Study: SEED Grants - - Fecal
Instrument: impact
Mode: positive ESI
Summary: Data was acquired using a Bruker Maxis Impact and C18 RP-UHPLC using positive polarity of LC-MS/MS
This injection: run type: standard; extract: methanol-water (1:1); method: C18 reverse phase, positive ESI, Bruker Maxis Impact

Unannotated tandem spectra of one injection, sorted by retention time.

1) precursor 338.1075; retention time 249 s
338.106(10000) / 294.915(3639) / 258.964(3097) / 312.929(2475)
276.968(1126) / 276.910(959) / 215.021(913) / 179.003(807)
314.927(799) / 197.012(784) / 198.998(776) / 320.094(761)
295.915(693) / 290.893(662) / 286.936(617) / 259.961(594)

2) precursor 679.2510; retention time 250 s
365.136(10000) / 337.104(5078) / 366.140(2263) / 338.106(1462)
367.140(284)

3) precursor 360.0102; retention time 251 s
163.074(10000) / 105.033(8984) / 164.079(1805) / 106.037(914)
299.905(792) / 269.910(671) / 98.987(550) / 290.896(543)

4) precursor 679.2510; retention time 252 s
365.136(10000) / 337.104(5107) / 366.138(3240) / 338.105(1400)
367.141(316) / 339.107(284) / 335.186(212)

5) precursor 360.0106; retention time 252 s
105.033(10000) / 163.075(9644) / 338.911(1183) / 106.035(913)
269.924(822) / 291.892(519)

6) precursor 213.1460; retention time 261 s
105.033(10000) / 149.059(3601) / 84.959(3110) / 142.985(1445)
77.039(1289) / 133.979(992) / 95.050(986) / 172.970(740)
194.946(740) / 158.926(611) / 152.951(605) / 176.938(599)
130.930(588) / 105.007(465) / 197.008(437) / 170.962(432)

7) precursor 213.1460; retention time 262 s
105.033(10000) / 149.059(4324) / 84.960(2842) / 142.983(1604)
95.050(1237) / 106.037(1019) / 133.981(836) / 197.015(596)
194.946(584) / 152.952(579) / 176.938(567)

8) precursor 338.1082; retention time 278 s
338.106(10000) / 294.916(3653) / 258.964(2603) / 197.015(2321)
312.929(1778) / 215.020(1719) / 250.940(1078) / 276.904(961)
276.980(845) / 179.002(816) / 198.995(787)

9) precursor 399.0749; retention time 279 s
337.106(10000) / 149.061(1951) / 215.020(1904) / 197.013(1598)
338.107(1506) / 105.033(737) / 308.910(665) / 178.999(646)
163.076(633) / 399.076(594) / 150.057(535) / 285.065(522)

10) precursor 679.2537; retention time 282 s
365.136(10000) / 337.103(5420) / 366.140(1965) / 338.109(770)
367.140(269) / 365.059(241) / 243.099(227)

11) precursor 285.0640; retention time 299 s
268.096(10000) / 269.100(2076) / 212.107(1560) / 184.111(921)
213.110(299)

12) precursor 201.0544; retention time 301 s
184.111(10000) / 176.980(5469) / 194.992(2264) / 158.969(1289)
174.986(1234) / 98.988(1011) / 140.958(975) / 196.111(739)
185.114(697) / 84.958(634) / 125.005(620) / 156.972(536)

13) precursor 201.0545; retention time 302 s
184.111(10000) / 176.981(5439) / 158.970(2532) / 194.989(2250)
156.082(906) / 185.116(906) / 174.984(818) / 98.985(719)
106.993(687) / 125.000(644) / 135.007(587) / 140.961(581)
116.994(562) / 196.109(525) / 198.995(481) / 128.066(475)

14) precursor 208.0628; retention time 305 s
184.112(10000) / 174.984(2303) / 105.035(1479) / 184.970(1416)
70.981(1149) / 84.959(903) / 185.114(856) / 156.080(847)
156.974(713) / 88.990(681) / 197.013(637) / 166.955(439)
133.979(391) / 196.111(385) / 107.000(302) / 155.072(302)
183.102(296) / 138.963(283) / 149.060(267) / 95.048(264)

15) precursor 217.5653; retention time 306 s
184.111(10000) / 212.107(6396) / 215.022(4805) / 105.034(2432)
197.011(2363) / 179.001(2222) / 70.980(1387) / 95.050(688)
98.984(679) / 199.001(645) / 160.991(576) / 106.036(562)
116.998(532) / 185.115(527) / 88.992(483) / 77.039(474)
149.015(415) / 200.941(381)

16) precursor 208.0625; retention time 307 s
184.111(10000) / 174.985(1537) / 156.079(1292) / 84.959(1278)
70.980(967) / 184.969(898) / 105.044(865) / 185.114(646)
105.034(613) / 197.016(488) / 88.990(455) / 196.109(439)
156.973(423) / 98.986(413) / 102.970(413) / 182.096(354)
168.081(341) / 95.049(305) / 179.002(305) / 125.002(288)
149.058(282) / 197.060(269)

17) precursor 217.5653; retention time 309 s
184.111(10000) / 212.107(4958) / 215.024(3396) / 105.034(2971)
179.001(2343) / 197.014(1990) / 198.995(776) / 98.986(732)
70.979(656) / 88.992(656) / 213.114(491) / 135.006(437)
154.061(437) / 156.078(437) / 160.989(437) / 197.059(406)
185.112(402) / 116.998(370) / 196.111(361) / 174.988(344)

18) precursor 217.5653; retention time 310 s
184.112(10000) / 215.022(9668) / 197.011(9077) / 105.034(6802)
212.106(6250) / 179.001(4561) / 160.991(2487) / 77.038(2208)
200.990(1554) / 216.024(1232) / 175.995(1066) / 98.987(1032)

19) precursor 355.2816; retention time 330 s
268.097(10000) / 334.097(3374) / 342.118(2825) / 328.102(2664)
316.086(2646) / 314.086(2578) / 269.100(1466) / 355.283(1332)
286.106(993) / 298.079(880) / 333.115(788) / 212.106(688)
335.099(600) / 305.085(570) / 319.100(387) / 342.064(361)
215.021(340) / 184.108(295) / 280.065(265) / 336.103(237)
343.122(228) / 346.096(213)

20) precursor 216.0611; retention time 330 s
212.106(10000) / 184.112(9106) / 213.112(1864) / 197.011(1597)
185.114(1584) / 105.034(1295) / 121.016(890) / 103.005(660)
179.001(637) / 95.047(372) / 139.025(365) / 117.001(352)
156.081(347) / 158.930(327) / 84.997(297) / 160.990(295)
196.110(292) / 56.967(277) / 183.102(228) / 204.055(215)
214.120(215) / 98.986(205)

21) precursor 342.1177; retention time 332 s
268.096(10000) / 163.075(6675) / 105.033(6533) / 334.095(4243)
328.102(1647) / 269.102(1614) / 342.117(1504) / 316.083(1356)
335.102(1114) / 212.103(900) / 164.077(818) / 319.100(708)
286.101(703) / 314.083(692) / 299.069(587) / 106.039(533)
184.112(494) / 252.910(467) / 298.076(439)

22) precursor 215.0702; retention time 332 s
184.111(10000) / 212.107(8574) / 185.115(1163) / 213.110(855)
196.110(779) / 103.005(775) / 84.960(739) / 162.092(717)
121.018(620) / 156.081(532) / 200.945(479) / 116.995(464)
98.988(396) / 139.027(378) / 197.009(353) / 158.929(335)
182.095(308) / 84.995(282) / 198.997(265) / 56.965(257)
194.947(252) / 183.106(242)

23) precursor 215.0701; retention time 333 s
184.111(10000) / 212.106(9766) / 103.005(1191) / 162.091(1041)
98.986(967) / 185.115(930) / 213.110(896) / 196.111(551)
84.958(524) / 156.079(524) / 121.016(514) / 212.068(348)
84.996(345) / 158.927(340) / 190.120(327) / 56.967(314)
197.013(300) / 130.931(293) / 167.069(282) / 105.033(271)
117.000(266) / 168.080(264)

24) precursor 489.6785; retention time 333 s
342.118(10000) / 328.102(4067) / 333.113(3237) / 268.097(2607)
314.086(1833) / 343.121(1083) / 319.098(1077) / 489.680(869)
334.099(744) / 388.106(646) / 269.100(518) / 329.105(455)
316.084(341) / 305.083(326) / 286.107(255) / 344.115(212)

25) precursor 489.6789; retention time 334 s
342.117(10000) / 328.102(5039) / 333.114(3420) / 268.097(3113)
314.087(2292) / 319.098(1260) / 343.120(1249) / 388.107(926)
334.097(834) / 489.680(660) / 269.101(634) / 329.104(522)
305.083(478) / 316.084(461) / 344.115(335) / 315.089(283)
378.085(251) / 286.107(238) / 360.076(234)

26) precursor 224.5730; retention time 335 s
184.111(10000) / 212.106(8472) / 135.008(1913) / 174.985(1803)
176.981(1771) / 184.969(1488) / 98.986(1307) / 213.112(1221)
105.034(961) / 215.025(929) / 116.999(834) / 149.023(834)
121.017(819) / 194.988(693) / 153.016(670) / 156.080(654)
200.947(622) / 84.961(614) / 84.997(606)

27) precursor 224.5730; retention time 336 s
184.111(10000) / 212.107(6948) / 176.980(4651) / 184.970(3279)
197.012(2593) / 98.986(2367) / 105.033(1929) / 174.984(1823)
158.971(1586) / 116.996(1479) / 84.959(1373) / 135.007(1349)
149.024(1136) / 194.989(1053) / 103.008(911)

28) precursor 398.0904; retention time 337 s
336.121(10000) / 337.107(2225) / 334.098(1646) / 149.059(625)
316.086(612) / 215.025(567) / 105.033(363) / 335.096(355)
338.112(325) / 197.011(292) / 308.092(222)

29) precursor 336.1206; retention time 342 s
336.122(10000) / 250.939(2617) / 232.929(1381) / 149.059(969)
176.937(969) / 265.132(904) / 214.913(839) / 258.966(759)
84.961(651) / 308.911(643) / 204.932(615) / 294.916(615)
150.065(600) / 215.020(571)

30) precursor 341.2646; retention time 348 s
105.034(10000) / 163.075(8501) / 341.269(2126) / 269.916(634)
270.924(588) / 106.036(562) / 339.115(491)

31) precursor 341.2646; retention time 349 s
163.075(10000) / 105.032(8291) / 341.266(2837) / 339.115(747)
215.024(548) / 265.128(535) / 252.912(528)

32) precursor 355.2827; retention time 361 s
355.282(10000) / 197.011(637) / 308.905(486)

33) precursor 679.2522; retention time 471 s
365.137(10000) / 337.105(6558) / 366.137(3228) / 338.108(1682)
365.075(419) / 367.140(401)

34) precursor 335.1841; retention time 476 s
149.061(10000) / 335.183(6528) / 150.065(6494) / 250.939(6118)
308.909(2947) / 105.033(2910)

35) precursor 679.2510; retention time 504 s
365.135(10000) / 337.106(6133) / 366.139(2681) / 338.107(1106)
367.138(246)

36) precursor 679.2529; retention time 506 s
365.136(10000) / 337.105(4834) / 366.140(2700) / 338.108(1230)
339.111(316) / 367.144(283)

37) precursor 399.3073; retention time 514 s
399.309(10000) / 337.104(2262) / 163.075(814) / 338.109(580)

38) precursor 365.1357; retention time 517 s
365.135(10000) / 90.974(1260) / 158.964(1174) / 300.887(1119)
243.101(978) / 226.948(452) / 105.032(446) / 163.075(391)

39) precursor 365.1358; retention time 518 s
365.137(10000) / 90.977(1484) / 158.966(944) / 300.882(842)
226.949(375)

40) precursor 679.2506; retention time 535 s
365.135(10000) / 337.105(4890) / 366.140(2399) / 338.110(811)
226.951(346)

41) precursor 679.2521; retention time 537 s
365.136(10000) / 337.105(5142) / 366.141(2529) / 338.106(1199)
367.140(298)

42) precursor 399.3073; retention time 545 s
399.309(10000) / 337.106(1295)

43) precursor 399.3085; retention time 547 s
399.309(10000) / 337.103(1550) / 397.332(446)

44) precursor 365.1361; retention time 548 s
365.137(10000) / 90.977(3511) / 158.964(2461) / 300.881(1465)
243.099(1233) / 226.948(916) / 363.218(652) / 184.886(431)

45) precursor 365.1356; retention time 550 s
365.137(10000) / 90.976(3457) / 158.965(2297) / 243.104(901)
300.887(641) / 226.949(602) / 105.032(475)

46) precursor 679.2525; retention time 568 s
365.135(10000) / 337.106(6245) / 366.140(2502) / 338.109(1182)
226.948(406) / 367.143(355) / 135.002(233) / 90.978(231)

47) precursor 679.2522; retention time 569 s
365.137(10000) / 337.104(5181) / 366.141(2427) / 338.108(955)
367.139(406) / 226.946(382) / 135.004(252) / 677.452(211)

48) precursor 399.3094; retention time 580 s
399.308(10000) / 337.103(1283) / 129.986(668) / 105.035(300)

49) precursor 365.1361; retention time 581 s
365.135(10000) / 90.976(5791) / 158.964(3130) / 226.950(1670)
184.886(525) / 243.096(521)

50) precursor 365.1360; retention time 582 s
365.136(10000) / 90.976(6963) / 158.963(3992) / 226.951(1553)
300.885(541) / 243.103(501) / 184.888(425)

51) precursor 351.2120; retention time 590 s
351.214(10000) / 349.197(1685) / 80.949(1151) / 90.976(1110)
158.963(645)

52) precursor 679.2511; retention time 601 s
365.136(10000) / 337.104(4753) / 366.139(2018) / 338.107(1079)
226.950(346) / 367.135(222)

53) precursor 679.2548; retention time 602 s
365.137(10000) / 337.104(4844) / 366.138(2430) / 338.109(898)
226.950(842) / 158.966(386) / 270.975(309) / 90.977(294)
135.004(259) / 677.439(207) / 216.927(201) / 366.080(201)
367.142(201)

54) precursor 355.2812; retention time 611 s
355.281(10000) / 90.977(1118) / 216.922(811) / 158.964(366)
80.948(348) / 217.084(320)

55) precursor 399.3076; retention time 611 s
399.308(10000) / 129.987(1031) / 90.977(457) / 397.294(379)
135.001(261)

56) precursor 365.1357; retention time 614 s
365.136(10000) / 90.976(6802) / 158.963(3379) / 226.951(1030)
243.098(427) / 161.017(327) / 363.214(225)

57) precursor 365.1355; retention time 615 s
365.136(10000) / 90.977(8047) / 158.964(4348) / 226.953(2145)
243.100(467) / 161.019(445) / 105.032(343) / 363.203(328)
184.886(321)

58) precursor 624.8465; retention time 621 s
622.030(10000) / 623.031(1499) / 226.951(1132) / 540.007(1022)
477.988(492) / 158.963(467) / 216.924(463) / 558.014(321)
393.967(282) / 455.986(230) / 90.977(227) / 475.993(222)

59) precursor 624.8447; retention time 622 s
622.028(10000) / 623.031(1890) / 226.950(1003) / 540.004(986)
216.922(593) / 477.990(503) / 558.016(374) / 158.963(322)
475.997(225)

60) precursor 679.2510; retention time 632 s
365.136(10000) / 337.105(5327) / 366.141(2496) / 338.108(1126)
226.951(1086) / 158.963(441) / 135.001(423) / 216.924(418)
270.976(280) / 367.143(259) / 200.953(230)
